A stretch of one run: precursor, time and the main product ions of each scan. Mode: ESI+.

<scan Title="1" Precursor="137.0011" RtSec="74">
<mz>135.090 134.980 125.010 120.000 118.038 117.002 116.965 116.005 115.913 115.045 113.961 109.062 109.006 108.960 106.999 106.964 102.984 97.994 95.058</mz>
<abundance>6 8 18 6 5 12 4 83 6 7 6 5 6 5 100 7 8 27 4</abundance>
</scan>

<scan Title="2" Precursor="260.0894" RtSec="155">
<mz>260.088 258.210 258.172 257.961 256.965 251.904 239.125 237.951 237.101 236.939 234.953 233.076 230.072 229.068 229.001 228.062 220.101 219.097 212.980 202.040 202.006 200.924 200.069 198.921 197.976 188.031 184.027 181.961 181.084 179.962 165.034 162.974 162.048 153.055 122.094 101.956</mz>
<abundance>72 4 5 4 4 4 5 6 11 6 4 4 4 8 4 100 4 9 4 6 4 4 4 4 8 4 10 4 5 6 4 4 5 4 4 5</abundance>
</scan>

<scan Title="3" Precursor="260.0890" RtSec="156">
<mz>260.089 258.099 257.958 250.954 241.143 239.126 237.110 236.988 236.953 230.079 229.066 228.063 220.067 219.098 214.018 213.089 212.031 205.081 201.057 200.927 198.960 198.924 196.123 184.070 182.050 180.989 180.103 179.968 176.936 162.971 162.053 152.950 152.077 136.963 120.043 103.065</mz>
<abundance>77 4 4 5 3 3 8 5 4 4 15 100 5 19 4 4 4 6 4 7 4 4 5 5 4 4 5 4 4 5 5 4 4 5 9 4</abundance>
</scan>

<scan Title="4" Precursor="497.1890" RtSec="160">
<mz>495.191 467.237 459.099 433.151 408.156 398.868 396.190 386.097 354.170 325.072 317.138 303.094 300.125 299.170 293.128 279.101 269.104 263.124 263.046 262.092 261.091 261.022 260.090 259.011 253.138 242.018 230.085 229.066 228.063 218.937 209.114 180.071 163.043 151.112 133.105 112.871</mz>
<abundance>3 3 3 3 3 5 3 3 3 5 3 4 5 4 4 5 4 3 4 4 17 3 100 3 4 3 4 8 21 3 4 3 5 5 3 3</abundance>
</scan>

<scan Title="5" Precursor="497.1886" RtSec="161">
<mz>495.284 495.205 494.535 421.186 420.483 374.031 339.064 332.104 331.078 329.126 310.954 310.169 299.150 262.099 261.092 260.127 260.089 258.073 257.862 245.115 239.058 229.065 228.063 213.093 209.111 200.067 197.117 196.081 177.098 175.061 165.070 164.980 158.997 136.031 127.155 121.069</mz>
<abundance>2 2 2 2 2 3 3 2 2 2 2 2 2 4 22 3 100 2 3 2 2 7 29 3 2 2 3 2 2 2 3 2 2 2 2 2</abundance>
</scan>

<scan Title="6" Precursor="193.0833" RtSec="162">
<mz>193.083 181.061 177.111 177.092 175.053 173.026 164.061 163.023 159.165 154.967 154.943 154.023 153.085 152.060 152.026 151.050 150.064 149.093 141.048 140.024 135.041 134.849 132.908 132.054 123.083 123.039 122.028 121.973 120.029 115.115 113.062 110.959 109.103 102.039 98.976 55.950</mz>
<abundance>100 7 8 6 8 6 6 7 7 6 8 8 11 9 7 7 11 6 8 6 7 6 7 6 7 7 8 8 7 6 7 7 7 7 7 8</abundance>
</scan>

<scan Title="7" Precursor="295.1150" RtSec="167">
<mz>295.117 293.132 293.100 277.074 273.112 267.191 257.083 253.108 253.073 251.122 249.145 243.032 238.105 237.109 235.140 234.059 233.060 229.102 220.100 219.100 215.091 198.057 195.088 187.066 177.050 159.075 157.008 155.024 151.075 141.056 139.928 136.035 128.018 127.108 109.103 101.003</mz>
<abundance>27 14 8 9 7 7 8 8 12 13 14 7 8 20 7 9 8 9 22 100 12 9 8 8 7 12 9 8 7 12 7 7 8 7 7 10</abundance>
</scan>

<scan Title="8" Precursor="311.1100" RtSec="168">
<mz>311.108 309.220 309.176 309.129 308.265 294.142 294.101 293.103 288.067 273.086 267.119 263.017 251.090 249.164 237.111 233.116 232.093 231.078 229.086 226.113 207.104 204.153 203.137 197.119 174.036 163.101 161.117 160.131 151.068 128.066 125.094 121.100 110.101 109.100 109.026 104.059</mz>
<abundance>100 7 15 9 6 7 6 13 7 6 24 7 12 8 6 6 6 6 6 7 8 9 10 16 7 6 6 6 6 6 6 6 6 7 8 7</abundance>
</scan>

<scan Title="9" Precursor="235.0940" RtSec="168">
<mz>235.093 229.038 219.100 218.081 218.043 215.120 215.073 213.113 208.140 206.084 203.046 201.085 192.069 187.147 177.005 173.076 173.034 172.049 171.118 168.031 165.042 160.076 158.082 158.057 153.092 147.116 143.055 141.055 131.047 125.036 113.058 111.045 109.027 105.067 98.974 98.064</mz>
<abundance>100 6 31 6 6 7 7 7 6 6 6 7 7 6 8 7 6 7 8 6 7 7 6 6 6 6 7 25 7 7 9 6 26 6 6 7</abundance>
</scan>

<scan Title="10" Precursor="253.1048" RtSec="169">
<mz>253.105 251.124 251.084 243.113 234.129 229.008 223.130 215.085 209.104 207.101 206.132 198.912 195.066 194.119 194.089 193.084 189.036 186.045 180.141 177.089 175.082 163.112 161.132 150.984 136.005 133.102 123.008 121.101 118.952 110.105 109.100 109.027 107.084 103.055 98.968 94.980</mz>
<abundance>100 2 2 3 2 3 2 3 3 3 2 2 2 2 2 25 2 3 2 2 2 2 2 2 2 2 4 3 2 3 4 2 4 3 2 2</abundance>
</scan>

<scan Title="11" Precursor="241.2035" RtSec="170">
<mz>241.204 239.128 229.089 227.069 219.111 214.962 214.081 209.078 208.094 207.144 207.086 200.065 183.040 179.108 171.209 165.091 164.107 162.973 158.150 154.987 152.070 142.057 141.053 140.143 137.031 134.104 132.081 123.116 114.063 111.033 110.029 109.028 107.046 105.066 99.061 95.054</mz>
<abundance>100 12 5 4 4 4 5 7 4 4 6 4 4 4 4 8 6 9 4 4 4 10 9 8 4 4 4 9 4 5 4 14 7 4 4 4</abundance>
</scan>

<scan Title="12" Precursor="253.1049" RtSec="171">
<mz>253.106 251.168 251.126 236.133 223.042 220.077 217.122 216.925 213.922 210.111 207.093 199.002 195.100 193.081 191.075 179.101 178.999 177.092 175.113 173.126 163.074 162.061 159.010 155.082 151.112 151.007 146.049 141.059 139.030 138.058 125.117 124.084 121.097 112.052 111.035 61.063</mz>
<abundance>100 6 14 14 6 6 11 8 5 6 6 5 11 22 6 7 6 6 7 7 6 6 5 6 6 6 6 7 6 6 7 6 6 6 5 5</abundance>
</scan>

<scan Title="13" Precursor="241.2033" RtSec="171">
<mz>241.205 239.128 239.074 223.136 209.155 209.078 208.088 207.085 205.130 197.123 195.105 195.065 192.100 189.130 183.115 182.115 172.031 166.056 165.029 162.974 161.102 161.049 158.020 145.100 142.061 141.053 140.152 139.007 121.065 113.061 110.031 109.099 109.027 95.056 95.038 83.089</mz>
<abundance>100 8 5 5 5 5 9 9 5 7 5 5 5 5 5 5 5 7 5 12 7 5 5 5 10 9 6 5 8 5 6 7 21 5 6 5</abundance>
</scan>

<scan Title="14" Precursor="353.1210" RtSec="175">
<mz>353.119 351.210 351.183 351.140 336.149 335.131 335.102 315.186 309.129 306.186 300.124 296.090 265.103 261.106 259.119 250.109 249.110 240.132 232.150 227.127 223.094 221.074 207.147 197.119 195.154 190.120 168.118 149.096 144.104 127.110 115.040 109.105 107.088 105.070 75.063 49.073</mz>
<abundance>39 81 30 30 21 32 33 25 98 27 23 21 27 21 21 27 100 22 21 22 21 21 25 35 20 28 23 26 21 28 21 24 23 75 22 23</abundance>
</scan>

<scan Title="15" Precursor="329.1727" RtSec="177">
<mz>329.173 327.158 327.103 312.184 308.849 304.122 298.118 287.127 287.097 271.169 271.109 252.135 251.141 251.055 236.119 233.022 229.128 227.099 223.116 201.125 198.119 197.097 193.097 192.072 191.103 187.079 186.098 182.040 161.016 159.082 158.959 137.100 119.084 115.083 114.126 105.073</mz>
<abundance>100 21 5 4 5 4 4 7 4 7 4 4 4 4 7 5 5 4 5 4 4 4 8 5 7 4 4 4 4 4 4 4 4 4 4 4</abundance>
</scan>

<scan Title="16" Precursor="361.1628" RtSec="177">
<mz>361.162 359.181 359.143 334.160 327.195 303.158 303.091 299.167 285.149 257.147 242.092 241.078 236.104 235.138 235.077 233.085 231.135 211.096 198.107 195.107 194.091 193.083 191.111 182.082 179.106 179.071 164.053 162.056 149.094 146.097 145.100 144.143 131.083 119.082 113.062 109.101</mz>
<abundance>100 57 25 12 15 20 18 12 14 12 12 17 12 12 12 12 15 12 12 13 12 19 12 12 17 13 14 13 19 17 14 12 12 13 14 34</abundance>
</scan>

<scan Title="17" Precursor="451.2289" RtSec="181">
<mz>451.230 449.680 449.244 449.163 433.215 421.173 407.205 379.133 366.205 340.095 338.258 323.173 321.187 311.147 307.187 301.112 295.139 281.031 270.153 263.154 249.129 241.096 239.119 205.812 199.055 197.013 186.136 185.046 165.021 161.987 155.084 150.088 147.115 129.025 127.110 105.073</mz>
<abundance>100 9 9 14 10 11 12 10 11 8 9 9 10 12 13 11 8 9 9 9 8 8 14 9 10 9 8 15 9 9 8 9 8 9 9 9</abundance>
</scan>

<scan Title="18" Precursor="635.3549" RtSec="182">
<mz>633.328 633.238 617.270 570.336 544.220 504.267 494.344 485.279 423.148 412.328 403.171 397.244 388.189 385.120 379.187 361.107 355.194 351.188 350.207 337.190 335.206 330.177 329.171 327.154 326.085 299.177 299.029 279.161 222.130 217.156 210.097 205.124 173.142 168.062 151.072 145.100</mz>
<abundance>10 20 9 10 9 9 9 17 9 9 9 10 9 9 10 9 10 14 9 9 9 43 100 41 13 9 11 9 9 10 10 11 9 9 9 9</abundance>
</scan>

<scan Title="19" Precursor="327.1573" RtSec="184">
<mz>327.157 325.158 322.103 315.112 311.199 295.289 293.186 285.148 275.055 269.270 268.138 259.083 243.139 234.067 233.091 229.124 219.037 216.081 191.066 186.038 183.117 182.956 171.117 167.081 163.114 159.082 151.052 149.056 145.066 137.994 134.960 131.087 130.996 121.064 105.069 101.056</mz>
<abundance>100 3 2 2 3 2 3 2 2 3 2 2 2 3 3 3 3 3 2 3 2 3 2 2 3 3 3 2 2 3 3 2 2 3 2 2</abundance>
</scan>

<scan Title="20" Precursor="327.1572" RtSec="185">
<mz>327.157 325.201 291.188 286.171 286.080 284.154 269.114 268.054 265.141 253.096 248.103 247.136 243.106 237.080 235.117 231.081 226.108 226.088 223.092 212.126 207.058 201.124 195.060 193.055 185.092 183.118 178.087 175.111 174.072 155.084 145.105 135.085 126.053 121.101 119.085 98.978</mz>
<abundance>100 5 4 7 4 3 7 3 6 3 4 4 3 4 3 5 4 3 3 3 4 5 3 3 3 4 4 4 5 3 3 4 3 5 4 4</abundance>
</scan>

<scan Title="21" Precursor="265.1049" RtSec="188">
<mz>265.104 263.124 263.081 244.975 244.056 238.104 234.098 222.125 220.155 219.097 213.014 211.081 207.136 205.091 204.133 202.062 199.080 197.118 197.058 187.185 186.076 182.118 170.118 168.069 161.092 148.093 141.054 137.093 125.060 124.121 123.116 107.088 105.069 97.066 93.069 86.012</mz>
<abundance>89 100 7 4 5 4 4 4 4 11 4 5 6 5 6 5 5 30 5 6 4 4 5 7 6 4 4 8 4 4 7 6 5 7 4 4</abundance>
</scan>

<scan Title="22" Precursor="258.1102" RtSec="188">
<mz>258.108 256.271 254.958 252.941 240.191 237.083 229.124 228.061 219.099 218.154 215.152 213.171 211.139 205.155 197.086 195.090 194.077 189.028 185.116 185.094 180.111 179.966 179.108 169.010 165.074 157.017 154.121 147.010 145.107 135.083 124.987 123.116 111.087 109.099 105.073 98.974</mz>
<abundance>100 8 7 6 10 6 7 10 8 7 8 7 7 7 6 7 7 8 8 7 7 6 6 6 7 7 7 7 9 7 9 9 7 9 8 7</abundance>
</scan>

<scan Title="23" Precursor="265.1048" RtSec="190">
<mz>265.104 263.125 259.081 246.185 242.110 239.147 226.137 225.085 223.082 219.098 209.079 208.073 203.136 198.124 197.117 195.084 192.102 182.087 182.044 177.094 170.118 169.050 165.127 162.050 157.100 155.066 149.095 141.058 138.096 137.095 135.057 131.086 121.097 109.102 105.069 95.046</mz>
<abundance>100 54 2 3 3 2 2 2 2 15 2 2 2 4 26 2 2 2 2 3 3 2 2 2 2 2 3 2 3 6 2 2 4 6 2 2</abundance>
</scan>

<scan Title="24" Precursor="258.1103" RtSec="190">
<mz>258.110 256.262 256.173 253.974 242.110 228.141 228.064 225.112 207.167 204.067 198.134 198.110 196.126 195.111 194.083 189.165 188.120 188.058 183.139 179.963 176.891 175.058 174.146 163.035 161.066 159.085 155.081 137.094 136.012 132.995 131.017 122.028 121.102 119.088 109.097 70.033</mz>
<abundance>100 12 8 7 8 7 14 7 9 9 7 8 9 8 10 8 12 9 11 8 13 9 8 8 7 8 8 7 8 7 8 7 8 9 11 10</abundance>
</scan>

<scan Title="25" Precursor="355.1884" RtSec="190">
<mz>355.186 348.284 337.135 313.179 305.177 279.117 260.113 252.153 235.141 233.119 231.135 225.117 223.097 221.071 219.102 215.064 212.985 201.082 196.034 190.052 184.128 183.082 179.068 175.079 160.141 155.081 151.081 149.112 149.063 135.073 133.100 129.070 109.105 109.063 105.072 95.051</mz>
<abundance>100 6 8 12 6 5 6 5 5 5 5 6 5 6 5 4 5 5 6 5 6 7 5 5 6 5 6 4 4 7 9 6 5 8 5 7</abundance>
</scan>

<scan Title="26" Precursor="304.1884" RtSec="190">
<mz>304.189 302.269 302.141 302.102 286.180 277.202 271.105 265.108 263.158 245.150 245.115 240.092 236.173 227.114 224.929 224.124 221.154 217.121 201.133 187.147 184.102 174.056 171.128 171.102 167.114 167.088 161.096 160.083 159.121 157.098 151.078 149.096 147.087 137.063 109.101 105.073</mz>
<abundance>100 8 13 15 12 10 9 38 11 18 24 9 9 8 10 16 11 9 8 11 8 10 9 8 9 9 11 8 11 9 9 8 11 10 15 14</abundance>
</scan>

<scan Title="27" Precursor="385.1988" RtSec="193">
<mz>385.201 365.216 359.193 349.237 349.088 327.166 325.176 325.143 306.142 305.135 291.112 277.064 270.193 267.084 265.130 263.131 247.107 245.115 231.109 227.140 215.138 215.104 213.124 213.091 211.114 198.140 193.064 182.115 165.131 161.070 160.083 155.111 144.088 136.087 135.125 109.064</mz>
<abundance>100 9 10 9 9 9 12 10 24 100 10 9 8 8 10 9 9 17 12 8 9 11 9 9 8 9 10 14 9 10 9 9 9 18 8 11</abundance>
</scan>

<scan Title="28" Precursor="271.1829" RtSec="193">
<mz>269.169 253.227 236.086 228.075 223.172 220.209 216.858 216.139 215.056 213.130 211.067 208.131 207.119 201.153 201.068 198.080 188.053 171.074 170.193 165.021 159.118 156.092 153.145 152.058 150.106 148.073 141.023 139.084 129.069 122.039 119.082 117.069 112.082 105.069 99.061 97.075</mz>
<abundance>39 42 43 39 57 47 51 81 40 40 43 38 44 38 100 55 40 40 40 45 43 79 49 38 40 58 42 49 39 38 38 56 45 40 40 44</abundance>
</scan>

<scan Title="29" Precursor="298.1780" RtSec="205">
<mz>298.177 296.228 296.151 296.117 289.095 278.182 269.182 267.067 257.242 248.127 248.096 244.099 239.211 238.119 237.076 225.159 221.153 219.097 218.160 209.180 209.080 203.107 199.063 194.940 186.062 185.088 173.089 163.147 160.096 159.090 137.133 134.110 131.087 121.098 105.072 91.055</mz>
<abundance>100 4 4 4 4 4 4 5 6 4 4 4 4 4 5 4 4 6 4 4 4 4 4 4 4 6 4 4 5 7 4 4 7 6 4 4</abundance>
</scan>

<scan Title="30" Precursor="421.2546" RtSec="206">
<mz>421.256 419.238 419.165 382.207 381.200 375.149 362.193 361.673 357.198 349.893 344.121 321.176 317.019 314.182 290.052 271.036 254.116 249.738 239.131 236.103 232.086 225.057 215.067 201.997 198.996 193.057 188.065 183.085 179.068 165.031 161.048 135.082 125.094 119.086 116.058 109.101</mz>
<abundance>100 21 19 11 9 7 8 7 7 8 8 7 8 9 7 7 7 8 8 7 10 8 7 7 7 8 7 8 7 9 7 7 7 8 7 7</abundance>
</scan>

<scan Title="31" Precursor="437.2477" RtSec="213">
<mz>437.249 435.237 435.153 434.192 420.241 419.235 417.227 391.207 389.195 377.701 365.192 358.834 351.209 350.209 349.195 349.160 337.162 325.166 319.192 319.157 310.173 309.162 309.130 308.157 295.157 293.135 293.095 278.145 277.141 268.129 267.116 259.081 237.107 224.098 161.087 143.150</mz>
<abundance>100 65 18 18 18 33 27 43 20 14 17 16 13 93 28 29 18 23 22 13 35 26 31 50 13 23 19 16 29 22 13 15 16 13 15 14</abundance>
</scan>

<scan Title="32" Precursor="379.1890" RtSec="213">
<mz>379.190 377.236 363.248 358.118 349.236 345.205 303.118 280.113 279.120 271.096 265.120 258.883 255.168 242.213 239.089 231.172 215.181 215.146 214.170 213.162 211.155 203.152 191.070 189.129 175.144 173.058 162.099 161.092 156.064 146.111 145.099 131.081 123.079 119.084 118.057 113.057</mz>
<abundance>100 16 14 10 15 15 10 11 19 10 11 10 12 10 14 11 32 12 11 17 13 12 11 16 10 10 11 12 14 11 25 15 10 14 11 11</abundance>
</scan>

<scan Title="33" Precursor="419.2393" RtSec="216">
<mz>419.241 417.375 417.224 416.202 409.177 389.664 379.218 350.663 349.667 348.132 346.685 345.179 342.164 334.156 330.669 310.947 296.107 271.060 270.025 260.104 257.150 241.891 239.131 229.194 207.093 201.059 193.017 191.102 189.083 179.084 173.141 156.976 149.015 147.116 138.100 109.100</mz>
<abundance>100 11 24 10 8 8 9 8 8 9 9 11 10 8 10 10 8 8 8 10 9 9 9 8 8 9 8 9 9 9 8 8 9 8 9 16</abundance>
</scan>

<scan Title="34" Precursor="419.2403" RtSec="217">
<mz>419.240 417.217 417.149 416.189 415.186 409.166 403.175 402.722 399.298 396.218 379.272 373.173 344.251 344.148 343.989 342.172 330.130 323.231 318.123 312.138 301.986 297.040 292.856 285.105 279.116 269.152 257.045 210.085 195.063 189.109 174.091 165.052 158.120 157.120 149.098 149.030</mz>
<abundance>100 12 8 13 15 6 7 7 6 6 6 7 6 6 6 6 6 6 6 6 6 6 6 6 6 10 6 6 6 6 6 7 6 6 7 6</abundance>
</scan>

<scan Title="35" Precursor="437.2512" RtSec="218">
<mz>437.251 435.238 421.244 420.245 419.239 392.212 391.210 390.201 382.199 379.208 367.208 361.202 355.184 352.185 351.206 351.179 350.207 349.196 335.181 320.195 319.185 313.164 311.176 311.146 310.176 309.165 309.132 299.145 295.145 255.121 253.138 241.105 240.129 239.126 225.103 156.038</mz>
<abundance>100 6 3 7 14 16 45 3 5 4 4 4 3 4 12 14 48 6 8 6 9 3 5 11 21 9 8 3 3 6 3 6 3 5 4 5</abundance>
</scan>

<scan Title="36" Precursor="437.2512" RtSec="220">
<mz>437.251 435.234 420.245 419.240 392.210 391.209 379.206 367.207 361.193 357.189 356.190 352.184 351.177 350.205 349.197 339.180 335.177 327.176 319.188 312.148 311.176 311.148 310.175 309.165 309.131 295.150 280.161 279.157 270.141 269.136 255.120 241.104 239.126 225.110 185.041 156.038</mz>
<abundance>100 3 4 26 11 61 8 4 3 4 6 6 18 21 7 4 3 4 5 4 9 11 22 5 5 4 3 3 3 3 6 5 8 3 3 3</abundance>
</scan>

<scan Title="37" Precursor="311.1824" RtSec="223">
<mz>311.182 309.246 309.180 309.129 293.175 291.113 279.161 278.207 278.184 270.039 265.159 263.159 263.066 262.148 261.145 256.069 247.110 239.160 236.104 223.135 222.156 221.152 217.045 199.051 190.113 185.116 180.144 177.161 164.061 157.023 151.114 151.035 148.076 137.021 133.099 93.073</mz>
<abundance>100 7 5 6 6 5 9 4 5 4 4 6 5 4 5 4 4 12 4 4 5 44 4 4 4 4 6 4 4 4 4 5 4 24 4 4</abundance>
</scan>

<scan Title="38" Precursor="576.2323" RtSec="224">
<mz>576.232 573.192 544.236 542.227 532.191 530.193 508.238 489.220 474.194 473.185 472.189 457.999 421.139 420.137 419.144 418.139 417.224 377.136 368.149 356.192 324.158 322.154 307.151 293.036 289.270 287.174 287.126 278.081 264.980 258.072 243.137 202.085 173.097 162.027 157.100 113.061</mz>
<abundance>99 12 17 20 20 21 12 14 20 18 47 12 13 42 48 100 12 22 12 17 29 12 12 17 11 14 14 11 11 16 11 11 11 26 11 11</abundance>
</scan>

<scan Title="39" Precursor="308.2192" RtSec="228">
<mz>308.220 295.123 292.229 279.158 278.207 267.080 263.161 261.146 256.968 239.165 236.171 233.121 231.133 225.124 222.169 221.149 211.064 209.978 205.055 179.023 173.907 163.112 161.127 158.994 143.143 143.086 140.984 137.019 135.117 135.083 132.088 125.065 121.095 117.073 99.043 91.053</mz>
<abundance>39 53 43 76 34 31 45 50 32 32 31 58 34 32 38 100 33 39 34 35 32 38 33 47 34 32 48 74 36 34 34 34 32 34 34 30</abundance>
</scan>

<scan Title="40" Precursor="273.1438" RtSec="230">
<mz>273.143 271.237 271.187 271.127 247.132 239.184 234.123 231.143 231.066 223.167 221.169 215.061 213.166 211.151 210.088 205.161 199.150 199.114 197.058 188.968 186.141 175.143 171.115 169.049 167.108 165.013 151.082 147.117 145.100 144.088 133.075 131.090 130.077 119.083 98.972 45.976</mz>
<abundance>100 9 18 11 10 9 10 9 13 36 9 8 13 12 9 17 9 11 10 8 8 9 14 9 12 9 9 13 14 9 8 8 9 8 9 8</abundance>
</scan>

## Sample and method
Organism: Cyanobacteria
MS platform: maXis
Preparation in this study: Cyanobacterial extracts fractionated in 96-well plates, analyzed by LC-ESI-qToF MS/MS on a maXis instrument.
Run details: method: LC-ESI-qToF MS/MS, maXis
Data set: Cyanobacteria
Accession: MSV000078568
